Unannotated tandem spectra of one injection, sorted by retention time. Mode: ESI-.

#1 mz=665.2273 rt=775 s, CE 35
445.2300 ... 3
461.3004 ... 2
518.2864 ... 4
536.0825 ... 1
543.3178 ... 2
603.2837 ... 1
629.3279 ... 6
646.5889 ... 16
647.2892 ... 100

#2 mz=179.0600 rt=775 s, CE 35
70.8931 ... 1
74.9658 ... 5
80.9676 ... 6
86.8856 ... 1
98.9013 ... 22
125.0416 ... 5
142.9552 ... 100
160.9426 ... 38

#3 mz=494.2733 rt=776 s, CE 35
153.9774 ... 100
179.0853 ... 3
203.0744 ... 33
211.1671 ... 19
228.2506 ... 6
247.0641 ... 7
264.0992 ... 44
265.0995 ... 25
282.2167 ... 14
339.3206 ... 13
405.3534 ... 6
432.4598 ... 13
450.4009 ... 28
476.2820 ... 19

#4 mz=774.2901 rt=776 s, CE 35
609.3361 ... 2
611.3544 ... 3
627.4252 ... 3
645.3950 ... 1
659.5141 ... 3
738.4493 ... 1
756.3220 ... 100

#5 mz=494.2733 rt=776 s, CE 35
153.9748 ... 100
155.0333 ... 8
203.0772 ... 23
211.1915 ... 17
264.1369 ... 34
265.1201 ... 27
282.1959 ... 9
339.1980 ... 8
432.3289 ... 12
433.4261 ... 6
450.3634 ... 20
451.3702 ... 8
476.3079 ... 12
477.2828 ... 10

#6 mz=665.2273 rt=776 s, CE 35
352.0110 ... 1
384.2837 ... 2
445.2468 ... 3
518.4033 ... 3
536.2352 ... 3
543.2374 ... 5
549.3921 ... 1
560.1856 ... 3
577.7324 ... 1
603.3032 ... 2
620.4711 ... 6
629.2601 ... 8
646.6821 ... 9
647.3019 ... 100

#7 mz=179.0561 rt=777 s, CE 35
70.9772 ... 1
74.9603 ... 7
80.9491 ... 7
86.8928 ... 3
88.8974 ... 1
98.9650 ... 23
124.9801 ... 5
142.9341 ... 100
160.9362 ... 32

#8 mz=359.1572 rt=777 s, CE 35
128.0480 ... 5
145.1132 ... 4
173.1258 ... 14
184.1080 ... 4
185.0883 ... 6
212.1517 ... 3
224.0604 ... 3
243.3000 ... 3
244.1858 ... 8
314.2374 ... 4
315.2122 ... 11
329.3118 ... 3
340.4008 ... 11
341.2411 ... 100

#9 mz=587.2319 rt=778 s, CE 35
215.0658 ... 9
309.1951 ... 17
335.2720 ... 14
353.2498 ... 43
361.1932 ... 9
371.2191 ... 10
457.2611 ... 8
458.3478 ... 36
500.2960 ... 21
542.3812 ... 24
543.4180 ... 9
557.4237 ... 12
568.3337 ... 65
569.2716 ... 100

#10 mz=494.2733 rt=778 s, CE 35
153.9873 ... 100
154.9924 ... 9
203.0570 ... 20
211.1181 ... 19
264.1245 ... 39
265.0926 ... 28
282.1254 ... 8
339.2949 ... 11
432.3041 ... 12
433.2266 ... 8
450.3552 ... 16
451.4206 ... 12
476.3722 ... 8
477.4236 ... 12

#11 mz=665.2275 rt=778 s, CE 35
445.2441 ... 3
518.2155 ... 2
543.2512 ... 2
603.2418 ... 3
621.5107 ... 1
629.2857 ... 4
647.2780 ... 100

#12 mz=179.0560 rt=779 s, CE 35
70.9413 ... 2
74.9603 ... 6
80.9636 ... 6
86.9698 ... 2
89.0030 ... 1
98.8687 ... 21
124.9628 ... 6
142.9521 ... 100
161.0521 ... 37

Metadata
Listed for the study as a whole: food metagenome, blank sample
Instrument: LTQ-FT (Thermo Fisher Scientific)
Run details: organism: food metagenome; food: Natto
Data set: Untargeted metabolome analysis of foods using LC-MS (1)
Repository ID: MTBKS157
